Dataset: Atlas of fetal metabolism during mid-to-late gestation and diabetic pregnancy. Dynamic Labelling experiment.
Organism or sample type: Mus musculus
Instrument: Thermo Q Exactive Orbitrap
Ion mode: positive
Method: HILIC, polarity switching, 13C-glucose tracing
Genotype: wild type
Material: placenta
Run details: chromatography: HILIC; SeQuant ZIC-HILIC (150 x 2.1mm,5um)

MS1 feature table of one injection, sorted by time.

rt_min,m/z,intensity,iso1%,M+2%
22.49,129.127,5.9e3,-,-
22.49,556.852,4.9e3,-,-
22.49,222.946,4.2e3,-,-
22.49,300.909,2.7e3,-,-
22.49,96.045,2.7e3,-,-
22.55,156.974,6.2e3,-,-
22.55,454.871,5.7e3,-,-
22.55,569.955,5.0e3,-,-
22.55,322.905,3.3e3,-,-
22.55,141.066,3.2e3,-,-
22.55,293.946,2.9e3,-,-
22.55,372.907,2.6e3,-,-
22.61,278.927,8.7e3,-,-
22.61,774.775,3.1e3,-,-
22.61,415.887,2.8e3,-,-
22.66,100.979,3.6e3,-,-
22.72,165.054,3.8e3,-,-
22.72,262.143,2.7e3,-,-
22.77,444.845,4.9e3,-,-
22.77,141.127,3.0e3,-,-
22.77,284.920,2.8e3,-,-
22.77,446.166,2.8e3,-,-
22.83,280.121,8.4e3,-,-
22.88,250.891,5.6e3,-,-
22.94,144.927,6.0e4,-,-
22.94,236.072,3.3e4,-,-
22.94,234.917,3.0e4,-,-
22.94,168.946,2.3e4,-,-
22.94,166.975,2.2e4,-,-
22.94,274.910,1.7e4,-,-
22.94,144.993,1.1e4,-,-
22.94,252.024,1.0e4,-,-
22.99,400.243,7.8e4,19,-
22.99,319.283,5.7e4,-,-
22.99,136.021,5.4e4,-,-
22.99,199.169,4.9e4,-,-
22.99,283.164,4.7e4,-,-
22.99,111.117,3.5e4,-,-
22.99,213.094,2.8e4,-,-
22.99,335.195,2.7e4,-,-
22.99,406.221,2.7e4,-,-
22.99,151.096,2.4e4,-,-
22.99,370.232,2.2e4,-,-
22.99,421.172,1.4e4,-,-
22.99,335.157,1.3e4,-,-
22.99,143.106,1.2e4,-,-
22.99,291.170,1.1e4,-,-
22.99,278.902,9.7e3,-,-
22.99,227.102,8.6e3,-,-
22.99,266.914,7.7e3,-,-
23.04,294.206,1.1e5,-,-
23.04,353.206,9.2e4,24,-
23.04,222.148,9.2e4,-,-
23.04,279.158,9.0e4,-,-
23.04,314.304,8.8e4,-,-
23.04,193.158,8.6e4,-,-
23.04,318.299,8.2e4,-,-
23.04,212.164,8.1e4,-,-
23.04,211.169,7.9e4,-,-
23.04,286.273,6.8e4,-,-
23.04,278.211,6.8e4,-,-
23.04,166.086,6.4e4,-,-
23.04,193.133,6.3e4,12,-
23.04,175.148,5.9e4,-,-
23.04,177.127,4.8e4,-,-
23.04,170.117,4.8e4,-,-
23.04,200.164,4.7e4,-,-
23.04,203.106,4.6e4,-,-
23.04,214.180,4.6e4,-,-
23.04,258.242,4.5e4,-,-
23.04,137.096,4.1e4,-,-
23.04,259.169,3.9e4,-,-
23.04,190.050,3.8e4,-,-
23.04,340.320,3.8e4,-,-
23.04,119.086,3.8e4,-,-
23.04,107.070,3.4e4,-,-
23.04,163.075,3.3e4,-,-
23.04,233.189,3.3e4,-,-
23.04,135.080,3.3e4,-,-
23.04,217.158,3.2e4,-,-
23.04,250.178,3.1e4,-,-
23.04,199.144,3.1e4,-,-
23.04,123.117,2.9e4,-,-
23.04,298.273,2.8e4,-,-
23.04,107.049,2.8e4,-,-
23.04,415.210,2.8e4,-,-
23.04,308.185,2.7e4,-,-
23.04,195.138,2.7e4,-,-
23.04,107.086,2.7e4,-,-
23.04,135.117,2.7e4,-,-
23.04,318.938,2.6e4,-,-
23.04,139.112,2.6e4,-,-
23.04,226.180,2.6e4,-,-
23.04,256.227,2.6e4,-,-
23.04,177.054,2.6e4,-,-
23.04,125.096,2.5e4,-,-
23.04,111.081,2.4e4,-,-
23.04,186.149,2.3e4,-,-
23.04,137.132,2.3e4,-,-
23.04,121.101,2.3e4,-,-
23.04,127.112,2.1e4,-,-
23.04,243.148,2.1e4,-,-
23.04,255.231,2.1e4,-,-
23.04,151.112,2.0e4,-,-
23.04,297.159,2.0e4,-,-
23.04,278.247,2.0e4,-,-
23.04,304.898,2.0e4,-,-
23.04,195.174,2.0e4,-,-
23.04,248.200,1.9e4,-,-
23.04,327.007,1.9e4,-,-
23.04,329.004,1.8e4,-,-
23.04,254.174,1.8e4,-,-
23.04,221.117,1.8e4,-,-
23.04,227.200,1.7e4,-,-
23.04,169.122,1.7e4,-,-
23.04,261.159,1.7e4,-,-
23.04,183.138,1.7e4,-,-
23.04,249.185,1.7e4,-,-
23.04,141.091,1.7e4,-,-
23.04,133.101,1.7e4,-,-
23.04,336.179,1.6e4,-,-
23.04,229.179,1.5e4,-,-
23.04,153.127,1.5e4,-,-
23.04,382.876,1.4e4,-,-
23.04,81.070,1.4e4,-,-
23.04,121.028,1.3e4,-,-
23.04,277.179,1.3e4,-,-
23.04,165.127,1.3e4,-,-
23.04,167.106,1.1e4,-,-
23.04,158.117,1.1e4,-,-
23.04,223.169,1.1e4,-,-
23.04,244.133,1.0e4,-,-
23.04,179.143,9.7e3,-,-
23.04,257.222,9.6e3,-,-
23.04,184.133,9.5e3,-,-
23.04,97.101,9.5e3,-,-
23.04,124.112,9.4e3,-,-
23.04,225.184,9.4e3,-,-
23.04,215.164,9.3e3,-,-
23.04,191.164,9.3e3,-,-
23.04,322.909,9.3e3,-,-
23.04,165.163,8.8e3,-,-
23.04,235.169,8.7e3,-,-
23.04,83.086,8.2e3,-,-
23.04,167.143,8.1e3,-,-
23.04,129.091,8.1e3,-,-
23.04,85.065,7.7e3,-,-
23.04,163.148,7.4e3,-,-
23.04,185.153,7.1e3,-,-
23.04,157.122,6.2e3,-,-
23.10,237.195,9.3e4,-,-
23.10,158.154,9.1e4,-,-
23.10,280.263,7.7e4,-,-
23.10,282.278,7.6e4,-,-
23.10,247.180,7.5e4,-,-
23.10,238.179,7.3e4,-,-
23.10,228.232,6.6e4,-,-
23.10,117.070,6.4e4,-,-
23.10,196.169,5.7e4,-,-
23.10,310.309,5.4e4,-,-
23.10,197.128,4.7e4,-,-
23.10,168.138,4.3e4,-,-
23.10,272.258,3.9e4,-,-
23.10,327.077,3.6e4,-,-
23.10,153.091,3.6e4,-,-
23.10,254.247,3.5e4,-,-
23.10,154.122,3.5e4,-,-
23.10,336.325,3.5e4,-,-
23.10,198.185,3.2e4,-,-
23.10,186.185,3.0e4,-,-
23.10,224.200,2.9e4,-,-
23.10,197.153,2.7e4,-,-
23.10,125.071,2.7e4,-,-
23.10,209.165,2.7e4,-,-
23.10,142.122,2.6e4,-,-
23.10,112.108,2.5e4,-,-
23.10,194.154,2.4e4,-,-
23.10,156.138,2.2e4,-,-
23.10,208.169,2.2e4,-,-
23.10,225.196,2.0e4,-,-
23.10,234.148,2.0e4,-,-
23.10,147.080,2.0e4,-,-
23.10,269.185,1.9e4,-,-
23.10,142.159,1.7e4,-,-
23.10,209.154,1.7e4,-,-
23.10,209.059,1.7e4,-,-
23.10,152.107,1.6e4,-,-
23.10,235.180,1.6e4,-,-
23.10,236.164,1.6e4,-,-
23.10,182.117,1.6e4,-,-
23.10,275.175,1.6e4,-,-
23.10,169.133,1.5e4,-,-
23.10,212.200,1.4e4,-,-
23.10,170.154,1.4e4,-,-
23.10,181.122,1.4e4,-,-
23.10,213.159,1.4e4,-,-
23.10,98.060,1.3e4,-,-
23.10,140.107,1.2e4,-,-
23.10,251.200,1.2e4,-,-
23.10,184.169,1.1e4,-,-
23.10,147.117,1.1e4,-,-
23.10,105.070,1.1e4,-,-
23.10,191.179,1.0e4,-,-
23.10,93.070,1.0e4,-,-
23.10,313.982,9.9e3,-,-
23.10,155.117,9.8e3,-,-
23.10,165.102,8.9e3,-,-
23.10,126.055,7.6e3,-,-
23.10,438.883,7.3e3,-,-
23.10,207.174,7.0e3,-,-
23.10,157.086,6.7e3,-,-
23.15,95.086,8.5e4,-,-
23.15,200.201,7.7e4,-,-
23.15,210.185,6.8e4,-,-
23.15,172.169,6.6e4,-,-
23.15,194.117,5.5e4,-,-
23.15,144.138,3.0e4,-,-
23.15,222.185,3.0e4,-,-
23.15,220.169,2.5e4,-,-
23.15,284.294,2.4e4,-,-
23.15,166.122,2.1e4,-,-
23.15,180.102,2.0e4,-,-
23.15,396.915,1.8e4,-,-
23.15,366.372,1.6e4,-,-
23.15,227.211,1.5e4,-,-
23.15,151.086,1.3e4,-,-
23.15,176.107,7.4e3,-,-
23.21,295.070,9.7e4,-,-
23.21,122.096,6.8e4,-,-
23.21,112.117,2.5e4,-,-
23.21,391.959,1.6e4,-,-
23.21,113.109,1.4e4,-,-
23.21,123.964,1.2e4,-,-
23.21,136.112,8.5e3,-,-
23.21,168.102,5.3e3,-,-
23.26,146.980,7.2e4,-,-
23.26,125.107,6.2e4,-,-
23.26,181.170,2.7e4,-,-
23.26,158.096,1.9e4,-,-
23.26,195.185,1.5e4,-,-
23.26,153.138,8.6e3,-,-
23.26,295.972,5.2e3,-,-
23.26,500.888,4.4e3,-,-
23.26,169.097,4.1e3,-,-
23.32,88.076,9.9e4,-,-
23.32,246.242,8.2e4,-,-
23.32,274.273,4.9e4,-,-
23.32,121.966,2.6e4,-,-
23.32,112.108,2.4e4,-,-
23.32,369.383,1.6e4,-,-
23.32,341.351,1.5e4,-,-
23.32,205.133,1.2e4,-,-
23.32,103.956,1.2e4,-,-
23.32,144.081,1.1e4,-,-
23.32,685.433,1.0e4,-,-
23.32,285.289,9.6e3,-,-
23.32,73.716,8.5e3,-,-
23.32,766.514,6.9e3,-,-
23.32,833.557,6.6e3,-,-
23.32,195.113,6.2e3,-,-
23.32,148.060,5.2e3,-,-
23.32,97.076,5.0e3,-,-
23.32,513.944,4.9e3,-,-
23.32,113.090,3.9e3,-,-
23.32,209.128,3.2e3,-,-
23.37,218.211,3.9e4,-,-
23.37,313.320,2.1e4,23,-
23.37,662.498,6.0e3,-,-
23.37,147.076,4.7e3,-,-
23.37,130.065,3.4e3,-,-
23.37,159.076,3.1e3,-,-
23.43,145.076,1.4e4,-,-
23.43,708.509,4.6e3,-,-
23.43,387.161,4.2e3,-,-
23.54,647.457,8.8e3,49,-
23.54,171.102,3.8e3,-,-
23.54,474.892,3.5e3,-,-
23.54,79.024,2.9e3,-,-
23.54,169.072,2.7e3,-,-
23.54,128.082,2.6e3,-,-
23.59,262.124,2.6e3,-,-
23.65,313.284,8.3e3,-,-
23.65,207.185,8.1e3,-,-
23.65,355.367,3.9e3,-,-
23.65,162.076,3.9e3,-,-
23.65,277.094,2.9e3,-,-
23.71,299.305,3.3e3,-,-
23.71,423.182,3.1e3,-,-
23.71,196.097,2.9e3,-,-
23.76,540.533,3.5e3,-,-
23.76,328.295,3.1e3,-,-
23.76,87.044,2.8e3,-,-
23.76,96.045,2.4e3,-,-
23.76,120.056,2.3e3,-,-
23.82,154.053,7.1e3,-,-
23.82,446.999,7.0e3,-,-
23.82,204.123,3.4e3,-,-
23.82,195.174,3.2e3,-,-
23.82,417.956,2.8e3,-,-
23.82,129.127,2.7e3,-,-
23.87,449.000,5.6e3,-,-
23.87,193.002,5.5e3,-,-
23.87,461.945,2.7e3,-,-
23.93,413.012,3.3e4,24,72
23.93,112.108,3.0e4,-,-
23.93,327.336,3.9e3,-,-
23.93,207.017,3.4e3,-,-
23.93,405.171,2.8e3,-,-
23.93,197.117,2.4e3,-,-
23.98,167.143,2.5e3,-,-
24.04,242.283,4.0e3,-,-
24.10,495.933,4.3e3,-,-
24.10,282.206,3.4e3,-,-
24.10,194.997,2.7e3,-,-
24.10,538.011,2.6e3,-,-
24.10,308.185,2.5e3,-,-
24.10,181.158,2.2e3,-,-
24.10,124.051,2.0e3,-,-
24.15,109.101,5.0e4,-,-
24.15,168.102,3.0e3,-,-
24.15,285.180,3.0e3,-,-
24.15,165.991,2.7e3,-,-
24.15,253.179,2.7e3,-,-
24.15,195.113,2.3e3,-,-
24.15,98.071,2.2e3,-,-
24.21,212.109,4.7e3,-,-
24.21,149.096,2.6e3,-,-
24.21,254.174,1.9e3,-,-
24.26,130.032,3.2e3,-,-
24.26,262.124,3.2e3,-,-
24.32,112.125,4.7e3,-,-
24.32,198.148,3.5e3,-,-
24.32,212.127,2.9e3,-,-
24.38,388.210,2.7e3,-,-
24.38,112.094,2.3e3,-,-
24.38,140.082,2.1e3,-,-
24.43,112.108,3.2e4,-,-
24.43,126.066,2.3e3,-,-
24.49,163.039,3.1e3,-,-
24.49,227.091,2.4e3,-,-
24.49,284.196,2.3e3,-,-
24.49,92.058,2.1e3,-,-
24.49,258.110,2.0e3,-,-
24.55,144.982,4.7e4,-,-
24.55,97.040,2.7e3,-,-
24.55,246.133,2.3e3,-,-
24.55,150.091,2.2e3,-,-
24.55,622.873,2.0e3,-,-
24.61,187.096,3.0e3,-,-
24.61,392.286,2.7e3,-,-
24.61,526.429,2.4e3,-,-
24.66,100.076,4.3e4,-,-
24.66,141.138,3.2e3,-,-
24.72,139.086,3.8e3,-,-
24.72,130.032,3.0e3,-,-
24.72,482.403,3.0e3,-,-
24.72,179.106,2.7e3,-,-
24.72,252.997,2.4e3,-,-
24.72,181.086,2.4e3,-,-
24.72,182.048,2.3e3,-,-
24.72,258.152,2.0e3,-,-
24.78,315.300,2.8e3,-,-
24.78,151.075,2.4e3,-,-
24.83,452.320,2.7e3,-,-
24.83,303.902,2.3e3,-,-
24.83,270.278,2.2e3,-,-
24.83,328.201,2.1e3,-,-
24.89,95.086,9.0e4,-,-
24.89,199.096,3.5e3,-,-
24.89,141.102,3.4e3,-,-
24.89,137.071,3.2e3,-,-
24.89,112.121,3.2e3,-,-
24.89,163.115,3.0e3,-,-
24.89,167.143,2.6e3,-,-
24.89,283.174,2.2e3,-,-
24.94,112.108,3.7e4,-,-
24.94,176.107,2.6e3,-,-
24.94,394.045,2.6e3,-,-
24.94,238.154,2.3e3,-,-
25.06,126.022,4.0e3,-,-
25.06,279.100,2.9e3,-,-
25.06,246.133,2.5e3,-,-
25.11,171.120,3.1e3,-,-
25.11,308.196,3.1e3,-,-
25.11,112.095,2.9e3,-,-
25.11,197.117,2.7e3,-,-
25.11,191.127,2.4e3,-,-
25.11,275.257,2.2e3,-,-
25.11,178.035,2.2e3,-,-
25.11,168.065,1.9e3,-,-
25.17,287.221,2.5e3,-,-
25.17,188.128,2.5e3,-,-
25.22,304.299,5.5e3,-,-
25.22,97.102,2.8e3,-,-
25.22,207.017,2.3e3,-,-
25.22,222.148,2.2e3,-,-
25.22,211.096,2.0e3,-,-
25.28,230.247,2.7e4,17,-
25.28,91.055,2.2e4,-,-
25.28,259.168,2.7e3,-,-
